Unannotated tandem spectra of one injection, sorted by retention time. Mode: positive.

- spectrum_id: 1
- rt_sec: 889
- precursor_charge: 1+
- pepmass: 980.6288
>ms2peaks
	184.0732 = 100
	786.6000 = 28
	86.0970 = 17
	124.9999 = 9
	787.6030 = 6

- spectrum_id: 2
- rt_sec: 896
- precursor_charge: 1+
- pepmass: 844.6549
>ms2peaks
	184.0733 = 100
	86.0970 = 17
	786.6002 = 15
	125.0000 = 9
	787.6047 = 3
	60.0816 = 3

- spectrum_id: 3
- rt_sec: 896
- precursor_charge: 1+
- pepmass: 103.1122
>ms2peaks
	61.0293 = 100
	53.0032 = 29
	60.0453 = 17
	92.0216 = 13
	59.0500 = 12
	60.0533 = 9
	74.0971 = 8
	67.9899 = 4
	55.0187 = 3
	58.0660 = 3
	84.0814 = 3
	53.9982 = 3

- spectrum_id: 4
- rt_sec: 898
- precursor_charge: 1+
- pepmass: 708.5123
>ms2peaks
	495.2663 = 100
	663.4538 = 78
	439.2034 = 55
	383.1407 = 50
	551.3289 = 48
	327.0780 = 31
	607.3917 = 28
	708.5114 = 21
	664.4573 = 16
	496.2698 = 13
	57.0708 = 12
	440.2063 = 7
	552.3336 = 6
	384.1438 = 6
	608.3959 = 5
	55.0298 = 5
	251.0476 = 3
	328.0793 = 3

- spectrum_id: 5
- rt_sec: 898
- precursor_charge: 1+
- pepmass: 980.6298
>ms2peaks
	184.0733 = 100
	786.6005 = 31
	86.0970 = 16
	125.0000 = 9
	787.6032 = 6
	185.0769 = 2

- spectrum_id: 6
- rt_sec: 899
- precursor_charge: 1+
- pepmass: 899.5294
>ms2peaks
	195.0362 = 100
	116.9683 = 89
	237.0829 = 86
	184.0734 = 18
	134.9786 = 8
	152.9893 = 4
	86.0969 = 3
	238.0863 = 2

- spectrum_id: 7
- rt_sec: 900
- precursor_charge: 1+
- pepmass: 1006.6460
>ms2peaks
	184.0733 = 100
	812.6160 = 30
	86.0970 = 17
	124.9999 = 10
	813.6193 = 5

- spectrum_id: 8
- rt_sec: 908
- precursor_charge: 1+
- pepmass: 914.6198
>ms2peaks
	184.0733 = 100
	720.5900 = 23
	86.0970 = 13
	125.0000 = 7
	721.5937 = 4

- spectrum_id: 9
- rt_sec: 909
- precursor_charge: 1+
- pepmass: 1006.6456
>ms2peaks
	184.0733 = 100
	812.6160 = 31
	86.0971 = 16
	125.0000 = 10
	813.6181 = 5
	185.0772 = 2

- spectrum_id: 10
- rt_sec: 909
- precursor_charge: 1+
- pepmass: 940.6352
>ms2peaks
	184.0733 = 100
	746.6057 = 25
	86.0970 = 15
	125.0000 = 8
	747.6095 = 4
	185.0768 = 2

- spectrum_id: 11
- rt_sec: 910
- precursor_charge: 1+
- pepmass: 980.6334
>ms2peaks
	184.0734 = 100
	786.6002 = 29
	86.0971 = 15
	125.0000 = 9
	787.6042 = 5

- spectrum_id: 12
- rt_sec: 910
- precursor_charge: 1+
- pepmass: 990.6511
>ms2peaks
	184.0733 = 100
	796.6214 = 28
	86.0970 = 16
	125.0000 = 9
	797.6247 = 6

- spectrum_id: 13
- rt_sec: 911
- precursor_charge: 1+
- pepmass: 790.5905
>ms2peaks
	184.0733 = 100
	596.5616 = 95
	280.2634 = 30
	298.2741 = 30
	185.0769 = 28
	186.0779 = 24
	86.0970 = 20
	242.2477 = 17
	316.2843 = 14
	597.5653 = 12
	116.9683 = 12
	125.0000 = 11
	195.0360 = 11
	250.2529 = 9
	60.0816 = 5
	95.0861 = 5
	94.0655 = 4
	81.0704 = 4
	87.1001 = 4
	60.0452 = 4
	69.0706 = 3
	262.2529 = 3
	67.0547 = 3
	83.0859 = 3
	57.0705 = 3
	71.0860 = 3
	98.0603 = 3
	128.0704 = 3

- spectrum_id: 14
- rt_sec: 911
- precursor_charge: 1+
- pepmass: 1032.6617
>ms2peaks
	184.0733 = 100
	838.6315 = 30
	86.0970 = 16
	125.0000 = 10
	839.6353 = 6

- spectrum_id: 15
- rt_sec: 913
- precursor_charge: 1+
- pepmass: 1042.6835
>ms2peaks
	184.0734 = 100
	848.6530 = 28
	86.0971 = 17
	125.0000 = 10
	849.6569 = 6

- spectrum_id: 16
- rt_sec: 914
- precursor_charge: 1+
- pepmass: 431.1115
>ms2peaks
	116.9683 = 100
	195.0361 = 100
	237.0829 = 89
	134.9787 = 8
	92.0197 = 6
	165.0908 = 3
	92.0250 = 3
	152.9892 = 2

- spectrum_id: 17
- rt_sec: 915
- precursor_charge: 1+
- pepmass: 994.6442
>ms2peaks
	184.0734 = 100
	800.6172 = 26
	86.0970 = 18
	125.0000 = 10
	185.0768 = 5
	801.6174 = 5
	799.6337 = 4

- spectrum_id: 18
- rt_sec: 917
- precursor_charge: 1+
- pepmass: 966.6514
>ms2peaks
	184.0733 = 100
	772.6207 = 26
	86.0970 = 16
	124.9999 = 9
	773.6232 = 5
	185.0768 = 2

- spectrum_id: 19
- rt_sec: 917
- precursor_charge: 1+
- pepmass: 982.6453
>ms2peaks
	184.0733 = 100
	788.6159 = 29
	86.0970 = 16
	124.9999 = 9
	789.6188 = 6
	185.0768 = 2

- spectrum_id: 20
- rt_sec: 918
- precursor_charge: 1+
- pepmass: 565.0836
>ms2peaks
	195.0361 = 100
	371.0540 = 74
	116.9682 = 63
	89.0602 = 11
	329.0077 = 10
	268.9493 = 7
	133.0862 = 4
	310.9973 = 3
	371.0079 = 3
	159.0145 = 3
	372.0568 = 2
	196.0389 = 2
	134.9783 = 2

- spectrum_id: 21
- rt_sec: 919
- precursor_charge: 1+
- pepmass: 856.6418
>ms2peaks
	184.0733 = 100
	86.0970 = 18
	856.6418 = 11
	124.9999 = 10
	60.0816 = 3
	185.0770 = 2
	627.5344 = 2

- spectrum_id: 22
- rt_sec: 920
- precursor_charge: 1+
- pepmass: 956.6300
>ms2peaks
	184.0733 = 100
	762.6000 = 27
	86.0970 = 15
	124.9999 = 8
	763.6030 = 5
	185.0770 = 2

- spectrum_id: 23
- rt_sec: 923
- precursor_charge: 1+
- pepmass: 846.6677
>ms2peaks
	184.0733 = 100
	788.6163 = 16
	86.0970 = 15
	125.0000 = 8
	60.0816 = 3
	789.6144 = 3

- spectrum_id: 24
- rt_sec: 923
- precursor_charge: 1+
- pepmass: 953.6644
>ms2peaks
	184.0732 = 100
	759.6372 = 15
	86.0970 = 14
	124.9999 = 8
	760.6381 = 3
	264.2678 = 2

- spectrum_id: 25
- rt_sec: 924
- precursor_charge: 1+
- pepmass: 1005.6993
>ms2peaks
	184.0732 = 100
	811.6689 = 19
	86.0970 = 14
	124.9999 = 9
	812.6734 = 3

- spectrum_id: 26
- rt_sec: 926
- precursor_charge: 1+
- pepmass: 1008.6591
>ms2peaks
	184.0733 = 100
	814.6315 = 25
	86.0970 = 18
	125.0000 = 10
	185.0770 = 6
	815.6356 = 4
	813.6754 = 3
	98.9847 = 2

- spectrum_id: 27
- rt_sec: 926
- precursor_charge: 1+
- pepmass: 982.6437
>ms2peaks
	184.0733 = 100
	788.6155 = 26
	86.0970 = 16
	124.9999 = 8
	789.6193 = 6
	185.0767 = 5
	787.6605 = 2

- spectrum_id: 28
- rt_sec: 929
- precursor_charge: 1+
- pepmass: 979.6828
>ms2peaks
	184.0732 = 100
	785.6526 = 17
	86.0970 = 15
	124.9999 = 9
	786.6596 = 3

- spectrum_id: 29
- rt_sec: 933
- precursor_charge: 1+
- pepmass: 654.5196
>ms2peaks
	654.5196 = 100
	618.5430 = 56
	320.2559 = 11
	619.5464 = 10
	280.2632 = 6
	298.2744 = 5
	242.2477 = 3
	316.2845 = 2
	596.5607 = 2
	92.0236 = 2
	250.2533 = 2
	392.3137 = 2

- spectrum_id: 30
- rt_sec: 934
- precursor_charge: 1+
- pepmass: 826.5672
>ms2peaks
	184.0733 = 100
	195.0361 = 38
	116.9682 = 31
	86.0970 = 19
	185.0768 = 11
	124.9999 = 11
	632.5373 = 8
	60.0816 = 4

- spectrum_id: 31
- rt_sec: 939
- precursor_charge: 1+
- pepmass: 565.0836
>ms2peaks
	195.0361 = 100
	371.0540 = 70
	116.9682 = 60
	329.0064 = 10
	268.9494 = 7
	310.9957 = 6
	89.0603 = 5
	282.2785 = 4
	184.8557 = 4
	118.9840 = 4
	353.0433 = 4
	372.0565 = 3
	310.3098 = 3
	159.0148 = 3
	134.9786 = 3
	133.0858 = 3
	92.0244 = 3
	192.8974 = 2
	196.0396 = 2

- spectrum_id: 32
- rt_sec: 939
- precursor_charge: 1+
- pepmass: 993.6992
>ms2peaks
	184.0732 = 100
	799.6675 = 19
	86.0970 = 14
	125.0000 = 8
	800.6733 = 3

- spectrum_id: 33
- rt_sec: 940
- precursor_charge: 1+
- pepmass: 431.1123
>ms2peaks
	116.9682 = 100
	195.0361 = 98
	237.0829 = 84
	134.9787 = 9

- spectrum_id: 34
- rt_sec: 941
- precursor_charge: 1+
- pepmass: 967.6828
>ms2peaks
	184.0732 = 100
	773.6522 = 17
	86.0970 = 14
	125.0000 = 9
	774.6517 = 4

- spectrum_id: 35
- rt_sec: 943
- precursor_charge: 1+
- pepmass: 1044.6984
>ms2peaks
	184.0732 = 100
	850.6671 = 33
	86.0970 = 18
	124.9999 = 10
	851.6707 = 7

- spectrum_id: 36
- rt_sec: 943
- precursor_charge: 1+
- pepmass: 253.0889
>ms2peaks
	59.0612 = 100
	108.9269 = 89
	116.9683 = 76
	168.9840 = 74
	195.0362 = 53
	132.9629 = 25
	126.9372 = 14
	193.0030 = 11
	150.9556 = 10
	211.0312 = 9
	92.0245 = 7
	92.0185 = 5
	98.9849 = 3
	134.9785 = 3
	211.0137 = 3
	150.9730 = 2
	193.0191 = 2
	90.9165 = 2
	114.9520 = 2

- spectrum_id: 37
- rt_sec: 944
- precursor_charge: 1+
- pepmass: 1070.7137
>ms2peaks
	184.0732 = 100
	876.6829 = 30
	86.0970 = 17
	124.9999 = 11
	877.6874 = 6

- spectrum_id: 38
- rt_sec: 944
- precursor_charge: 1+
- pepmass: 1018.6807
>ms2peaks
	184.0733 = 100
	824.6525 = 30
	86.0970 = 16
	124.9999 = 10
	825.6561 = 7

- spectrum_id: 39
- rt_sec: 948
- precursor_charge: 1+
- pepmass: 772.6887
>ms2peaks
	536.6127 = 100
	184.0733 = 45
	537.6158 = 16
	195.0360 = 14
	237.0827 = 13
	116.9682 = 12
	86.0969 = 7
	284.3311 = 4
	125.0000 = 3

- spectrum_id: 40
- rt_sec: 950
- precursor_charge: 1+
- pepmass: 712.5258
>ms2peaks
	712.5249 = 100
	676.5477 = 32
	677.5513 = 6
	378.2607 = 6
	658.5385 = 3
	95.0861 = 2
	450.3214 = 2
	152.0320 = 1
	360.2513 = 1
	420.3098 = 1
	57.0707 = 1
	109.1018 = 1
	67.0550 = 1
	414.2425 = 1
	81.0707 = 1
	676.6675 = 1

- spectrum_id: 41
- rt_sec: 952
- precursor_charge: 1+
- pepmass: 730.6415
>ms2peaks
	536.6131 = 100
	339.2893 = 24
	537.6166 = 16
	392.2926 = 8
	184.0733 = 5
	57.0708 = 4
	95.0861 = 4
	284.3313 = 4
	69.0707 = 4
	81.0707 = 4
	83.0862 = 4
	67.0550 = 3
	71.0863 = 3
	294.3159 = 3
	97.1017 = 3
	589.5547 = 2
	92.0215 = 2
	121.1010 = 2

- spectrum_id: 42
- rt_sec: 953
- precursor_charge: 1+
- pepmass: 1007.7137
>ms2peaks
	184.0732 = 100
	813.6835 = 18
	86.0970 = 15
	124.9999 = 9
	814.6867 = 4

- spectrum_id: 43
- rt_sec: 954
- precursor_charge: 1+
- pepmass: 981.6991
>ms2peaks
	184.0733 = 100
	787.6691 = 17
	86.0970 = 14
	124.9999 = 10
	788.6738 = 3

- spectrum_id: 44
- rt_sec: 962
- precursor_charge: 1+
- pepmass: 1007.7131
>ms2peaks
	184.0732 = 100
	813.6833 = 19
	86.0970 = 13
	124.9999 = 8
	814.6880 = 4

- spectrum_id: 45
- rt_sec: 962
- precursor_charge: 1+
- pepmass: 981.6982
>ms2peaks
	184.0733 = 100
	787.6702 = 17
	86.0970 = 14
	125.0000 = 8
	788.6705 = 4
	185.0765 = 2

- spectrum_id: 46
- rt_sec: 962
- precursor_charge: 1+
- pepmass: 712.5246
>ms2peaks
	712.5250 = 100
	676.5480 = 53
	677.5492 = 9
	378.2612 = 6
	395.2556 = 2
	95.0859 = 2
	152.0316 = 2
	450.3178 = 2
	81.0704 = 2
	67.0549 = 2
	356.2800 = 2
	396.2578 = 2
	439.3423 = 2
	92.0232 = 1
	118.0501 = 1
	394.2555 = 1
	57.0706 = 1
	71.0861 = 1
	69.0705 = 1
	109.1017 = 1

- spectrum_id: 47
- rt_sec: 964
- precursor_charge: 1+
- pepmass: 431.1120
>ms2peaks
	195.0361 = 100
	116.9683 = 95
	237.0830 = 77
	134.9780 = 10
	92.0230 = 8
	165.0909 = 6
	238.0865 = 3

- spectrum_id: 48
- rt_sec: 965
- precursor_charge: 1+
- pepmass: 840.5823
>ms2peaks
	195.0360 = 100
	116.9682 = 84
	184.0732 = 52
	646.5529 = 32
	86.0970 = 9
	647.5563 = 6
	348.2657 = 5
	316.2398 = 5
	124.9999 = 4
	74.0608 = 4
	334.2495 = 3
	60.0452 = 3
	134.9786 = 3
	628.5433 = 3
	152.9889 = 3
	69.0705 = 3
	185.0771 = 3
	280.2633 = 3
	83.0861 = 2
	196.0397 = 2
	86.0606 = 2
	97.1017 = 2

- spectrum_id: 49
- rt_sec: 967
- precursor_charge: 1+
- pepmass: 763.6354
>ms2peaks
	59.0612 = 100
	60.0816 = 69
	406.2719 = 17
	374.2455 = 5
	184.0736 = 4
	100.0397 = 4
	132.0658 = 3
	686.5482 = 3
	136.0161 = 3
	352.2839 = 2
	704.5557 = 2
	263.2371 = 2

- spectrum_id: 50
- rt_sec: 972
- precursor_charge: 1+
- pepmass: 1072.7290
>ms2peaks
	184.0733 = 100
	878.6989 = 32
	86.0970 = 17
	124.9999 = 12
	879.7025 = 7

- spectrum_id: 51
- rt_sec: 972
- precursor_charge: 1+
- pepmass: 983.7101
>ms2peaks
	184.0733 = 100
	789.6855 = 16
	86.0971 = 14
	124.9998 = 8
	185.0765 = 4
	788.6434 = 2

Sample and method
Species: Homo sapiens
MS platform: Q-Exactive MS
Study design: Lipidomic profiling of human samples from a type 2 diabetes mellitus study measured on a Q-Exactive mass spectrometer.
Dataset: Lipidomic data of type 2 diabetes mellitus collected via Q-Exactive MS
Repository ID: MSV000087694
